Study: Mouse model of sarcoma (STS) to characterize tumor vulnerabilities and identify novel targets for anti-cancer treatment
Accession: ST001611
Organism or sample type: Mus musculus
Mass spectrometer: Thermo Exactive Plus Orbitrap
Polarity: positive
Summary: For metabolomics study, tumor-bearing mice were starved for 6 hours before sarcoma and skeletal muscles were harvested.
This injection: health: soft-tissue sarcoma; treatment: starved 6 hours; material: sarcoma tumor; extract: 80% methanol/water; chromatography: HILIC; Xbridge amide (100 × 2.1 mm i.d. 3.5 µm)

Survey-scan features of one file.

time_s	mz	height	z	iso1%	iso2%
516	792.876	2.6e4	-	-	-
516	120.011	2.4e4	-	-	-
517	262.140	1.7e5	1	9	-
517	375.224	1.0e5	-	-	-
517	262.151	8.5e4	-	-	-
517	188.116	5.9e4	-	-	-
517	129.103	5.7e4	-	-	-
517	195.969	4.4e4	-	-	-
519	400.145	1.7e5	-	-	-
519	148.097	4.8e4	-	-	-
519	849.510	4.1e4	-	-	-
519	846.870	3.3e4	-	-	-
519	290.146	2.9e4	-	-	-
519	225.124	2.7e4	-	-	-
519	176.023	2.6e4	-	-	-
520	158.013	5.1e5	1	5	-
520	484.277	1.5e5	1	23	-
520	181.029	1.4e5	-	-	-
520	97.991	7.2e4	-	-	-
520	234.145	7.0e4	-	-	-
520	849.582	4.6e4	-	-	-
520	99.979	3.9e4	-	-	-
520	852.365	3.9e4	-	-	-
520	852.220	3.9e4	-	-	-
520	853.792	3.6e4	-	-	-
520	852.436	3.5e4	-	-	-
520	319.162	3.2e4	-	-	-
520	852.077	3.1e4	-	-	-
520	853.649	3.1e4	-	-	-
520	851.005	2.9e4	-	-	-
520	279.160	2.4e4	-	-	-
520	184.046	2.3e4	-	-	-
521	165.051	3.3e5	1	5	-
521	97.029	2.7e5	-	-	-
521	85.029	2.6e5	-	-	-
521	667.230	2.1e5	1	29	-
521	325.113	1.9e5	-	-	-
521	689.212	1.8e5	1	29	-
521	145.050	1.1e5	-	-	-
521	160.108	9.1e4	-	-	-
